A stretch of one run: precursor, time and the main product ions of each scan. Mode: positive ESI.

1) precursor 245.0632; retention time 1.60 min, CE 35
m_z = { 84.0448,90.1234,95.1126,134.0454,245.0642 };
int = { 46.0,11.5,10.9,22.0,100.0 };

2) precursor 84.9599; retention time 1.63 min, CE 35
m_z = { 51.0547,60.9236,61.9654,62.9670 };
int = { 90.2,87.7,100.0,74.2 };

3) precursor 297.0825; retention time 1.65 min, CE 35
m_z = { 73.0472,82.0144,91.0578,126.1290,167.8379,179.2309,211.0114,225.0434,265.0205,266.9998,281.0526,283.0316 };
int = { 62.7,8.6,42.7,8.6,8.1,8.1,8.1,23.8,10.4,81.2,57.4,100.0 };

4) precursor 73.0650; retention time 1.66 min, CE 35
m_z = { 55.0546,73.0650 };
int = { 100.0,54.0 };

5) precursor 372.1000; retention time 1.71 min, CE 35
m_z = { 73.0472,74.0468,74.0505,91.0578,92.0572,92.0610,268.9795,269.9795,285.0107,286.0107,300.0639,355.0721,356.0719 };
int = { 98.4,15.1,10.1,100.0,17.2,9.9,17.5,19.4,44.8,66.4,5.8,10.9,73.5 };

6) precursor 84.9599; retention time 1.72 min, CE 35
m_z = { 56.0423,59.3979,59.5473,61.8400,70.4820 };
int = { 88.3,87.6,80.5,100.0,96.7 };

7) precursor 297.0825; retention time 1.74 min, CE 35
m_z = { 73.0473,91.0576,96.0130,113.0929,124.9483,225.0435,229.0020,266.9998,281.0519,283.0313,285.8260,289.1341 };
int = { 57.3,34.4,7.9,9.3,8.3,15.9,9.2,84.9,74.7,100.0,9.5,8.2 };

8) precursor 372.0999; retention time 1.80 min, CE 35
m_z = { 61.0106,73.0472,74.0468,74.0505,91.0578,92.0572,92.0610,268.9794,269.9790,285.0109,286.0110,300.0639,355.0718,356.0720 };
int = { 4.2,100.0,13.7,10.1,96.6,14.4,7.3,17.6,23.9,41.9,61.5,5.7,11.9,73.5 };

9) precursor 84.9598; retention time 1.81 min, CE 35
m_z = { 58.0293,74.0788,74.0835,74.9540 };
int = { 100.0,93.7,95.1,93.8 };

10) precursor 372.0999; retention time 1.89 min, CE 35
m_z = { 73.0472,74.0469,74.0506,91.0579,92.0572,92.0610,268.0000,268.9794,269.9792,285.0108,286.0108,300.0635,355.0721,356.0719 };
int = { 100.0,11.1,10.9,87.2,12.1,7.7,5.6,13.4,22.7,40.5,61.1,4.9,11.0,64.3 };

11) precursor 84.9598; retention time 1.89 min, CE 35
m_z = { 50.7258,52.5740,54.5538,56.0321,58.4739,72.9199,76.2551,80.7764 };
int = { 89.7,100.0,83.1,80.4,72.3,90.7,83.6,91.7 };

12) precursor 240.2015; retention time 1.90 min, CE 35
m_z = { 78.9161,109.8461,173.0498,216.8915 };
int = { 99.5,87.9,100.0,99.9 };

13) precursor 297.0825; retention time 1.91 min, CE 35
m_z = { 54.0706,72.8771,73.0473,91.0575,99.9140,118.9360,171.2109,205.0269,209.0132,211.0838,225.0435,230.2800,241.1030,265.0206,267.0001,281.0523,283.0315 };
int = { 8.2,8.4,54.2,26.6,7.5,7.4,9.9,8.5,8.8,8.1,25.2,8.1,8.1,17.8,78.1,71.4,100.0 };

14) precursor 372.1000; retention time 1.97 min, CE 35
m_z = { 73.0472,74.0469,74.0506,75.0262,91.0579,92.0572,92.0609,268.9789,269.9794,285.0108,286.0109,300.0627,355.0715,356.0720 };
int = { 100.0,12.2,9.3,4.4,89.2,14.0,10.2,12.3,19.4,43.6,63.3,6.1,9.9,69.9 };

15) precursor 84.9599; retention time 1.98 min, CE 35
m_z = { 52.7879,55.1934,56.1222,59.0495,66.7235,68.9604 };
int = { 85.4,100.0,78.0,71.2,91.9,78.5 };

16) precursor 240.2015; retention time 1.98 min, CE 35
m_z = { 65.9119,80.0616,82.9774,231.7500 };
int = { 92.8,91.1,100.0,85.5 };

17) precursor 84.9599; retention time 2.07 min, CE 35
m_z = { 80.0933,81.5504 };
int = { 100.0,81.8 };

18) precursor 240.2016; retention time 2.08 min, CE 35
m_z = { 71.0856,77.9722,204.2063,240.2034 };
int = { 75.5,68.8,86.9,100.0 };

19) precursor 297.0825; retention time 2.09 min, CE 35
m_z = { 58.9459,69.0702,73.0472,91.0576,170.0786,174.0080,225.0434,265.0223,267.0004,281.0524,283.0314 };
int = { 7.6,8.1,58.5,27.7,7.5,7.9,23.7,18.1,68.6,67.4,100.0 };

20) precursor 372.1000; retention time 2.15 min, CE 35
m_z = { 73.0472,74.0468,74.0505,75.0263,91.0578,92.0572,92.0610,268.0003,268.9791,269.9793,285.0107,286.0106,299.0633,300.0627,355.0708,356.0717 };
int = { 100.0,16.9,7.4,4.1,93.4,16.2,9.1,5.7,18.2,21.9,45.2,67.2,4.2,7.1,11.2,68.6 };

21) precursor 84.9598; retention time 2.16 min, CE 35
m_z = { 52.8089,53.8490,55.1983,59.4822,61.8635,63.6809,65.0339,77.1948 };
int = { 93.5,79.4,77.0,100.0,82.9,77.2,77.4,96.5 };

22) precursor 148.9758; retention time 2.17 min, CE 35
m_z = { 56.9650,60.9868,78.9973,81.9702,83.9007,84.9602,97.0081,102.9707,106.9922,111.0235,111.0275 };
int = { 17.0,6.6,16.2,4.3,4.2,100.0,23.1,4.7,6.8,18.5,4.6 };

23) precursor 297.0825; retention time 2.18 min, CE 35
m_z = { 55.0180,73.0472,91.0576,133.0084,151.0188,169.9475,178.9634,179.0136,196.9739,215.0131,225.0434,233.0102,233.0236,235.8038,261.0197,267.0001,268.9802,279.0298,281.0521,281.1238,283.0314 };
int = { 8.4,72.7,40.5,42.8,19.8,9.1,9.9,62.3,19.6,12.5,25.7,9.8,9.3,10.6,32.7,76.2,10.7,12.0,68.4,11.2,100.0 };

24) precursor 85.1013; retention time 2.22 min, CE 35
m_z = { 58.8339 };
int = { 100.0 };

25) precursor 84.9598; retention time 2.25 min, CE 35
m_z = { 51.8591,56.1725 };
int = { 86.8,100.0 };

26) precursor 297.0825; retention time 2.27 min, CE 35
m_z = { 73.0472,91.0576,104.0102,144.9503,174.0306,225.0435,246.8734,265.0207,267.0003,281.0363,281.0519,283.0318 };
int = { 73.3,28.6,9.3,8.6,8.6,26.4,9.3,11.1,100.0,11.1,53.6,98.1 };

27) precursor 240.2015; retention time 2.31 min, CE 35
m_z = { 56.0774,67.9590,141.9335,159.8992,193.8349,232.1366 };
int = { 100.0,89.5,93.7,88.7,99.3,90.2 };

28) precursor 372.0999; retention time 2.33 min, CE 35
m_z = { 61.0107,73.0472,74.0468,74.0505,91.0579,92.0572,92.0610,267.9998,268.9795,269.9795,285.0108,286.0109,300.0639,355.0715,356.0717 };
int = { 4.6,100.0,16.7,12.8,92.5,15.4,9.9,5.0,15.7,25.6,51.8,76.5,5.6,12.3,80.1 };

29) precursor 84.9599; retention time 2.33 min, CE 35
m_z = { 52.9675,56.9650,59.3537,69.7996,77.5559 };
int = { 77.8,100.0,70.9,73.5,90.0 };

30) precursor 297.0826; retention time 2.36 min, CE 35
m_z = { 73.0472,91.0579,107.0160,128.0493,145.1059,221.8850,225.0432,251.2076,260.7175,261.1698,265.0208,267.0001,275.8028,281.0524,283.0314 };
int = { 74.6,41.8,8.2,10.9,7.2,8.3,20.3,10.2,8.9,8.1,17.9,99.5,8.3,71.9,100.0 };

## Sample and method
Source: Vibrio cholerae
Mass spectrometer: Thermo Fusion Orbitrap
Study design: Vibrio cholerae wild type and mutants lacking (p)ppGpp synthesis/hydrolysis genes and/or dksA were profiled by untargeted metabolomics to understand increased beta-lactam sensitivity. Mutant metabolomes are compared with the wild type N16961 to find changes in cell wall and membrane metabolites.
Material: bacterial cells
Method: rp pos
Strain: N16961 background
Sample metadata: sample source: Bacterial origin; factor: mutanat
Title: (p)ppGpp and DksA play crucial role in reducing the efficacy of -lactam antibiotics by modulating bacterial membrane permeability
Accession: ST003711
